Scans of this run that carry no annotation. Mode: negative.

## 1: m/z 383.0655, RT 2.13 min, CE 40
strong (>30%): 323.0456 135.0314 59.0140 362.0571 56.9425

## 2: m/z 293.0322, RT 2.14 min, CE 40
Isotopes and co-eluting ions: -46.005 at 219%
strong (>30%): 130.0877 265.0374 251.0227 91.9319 233.0013 89.1005 135.0319 133.8605 133.8469

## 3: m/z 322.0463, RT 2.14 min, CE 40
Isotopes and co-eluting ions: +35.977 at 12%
strong (>30%): 135.0316 192.9679
medium (5-30%): 302.2840 59.0545 322.0499 137.0812 57.9911

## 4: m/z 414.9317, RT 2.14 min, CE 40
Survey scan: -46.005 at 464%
strong (>30%): 59.0141 315.2137 202.2012 202.9753

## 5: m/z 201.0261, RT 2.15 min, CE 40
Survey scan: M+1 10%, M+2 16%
strong (>30%): 59.0141
medium (5-30%): 201.0264 99.9262
weak (<5%): 157.0368 111.0288 159.8943 159.0157 158.8941 82.0302

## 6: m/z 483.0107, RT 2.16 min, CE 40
strong (>30%): 302.2971 59.0141 145.0147 264.7723 151.0150

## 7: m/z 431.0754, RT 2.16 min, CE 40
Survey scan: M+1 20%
strong (>30%): 319.0484 111.0205 97.7756 208.0955 106.2743 72.2263 85.1592 134.7940 50.4643 55.2534

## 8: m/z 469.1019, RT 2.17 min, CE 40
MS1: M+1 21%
strong (>30%): 138.1010 202.4420 124.4897 88.8172 313.3279 77.5232

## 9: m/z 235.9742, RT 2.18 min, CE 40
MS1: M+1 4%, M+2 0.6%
strong (>30%): 59.0140
medium (5-30%): 191.9846 235.9744
weak (<5%): 208.9512

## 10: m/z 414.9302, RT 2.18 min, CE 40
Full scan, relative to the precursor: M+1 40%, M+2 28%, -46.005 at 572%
strong (>30%): 59.0141 236.9739 397.8788 145.0689

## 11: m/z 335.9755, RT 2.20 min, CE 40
strong (>30%): 59.0140 201.0267 134.2305 78.2678 328.3546 71.7077 65.4099

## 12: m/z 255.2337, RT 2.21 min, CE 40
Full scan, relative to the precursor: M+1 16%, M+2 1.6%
strong (>30%): 255.2339
weak (<5%): 131.0832

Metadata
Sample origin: Mus musculus
Instrument: Thermo Q Exactive HF hybrid Orbitrap
Preparation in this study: Cortex ground in liquid nitrogen, extracted with 80% methanol, diluted to 53% methanol, centrifuged. Reversed-phase UHPLC (Hypersil GOLD aQ) on Q Exactive HF, positive and negative modes; Compound Discoverer 3.1.
Genotype: Shank3b knockout
Material: anterior cingulate cortex
Sample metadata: chromatography: Reversed phase; Thermo Hypersil GOLD aQ (100 x 2.1mm,1.9um); sample source: Anterior Cingulate Cortex; treatment: KO
Study: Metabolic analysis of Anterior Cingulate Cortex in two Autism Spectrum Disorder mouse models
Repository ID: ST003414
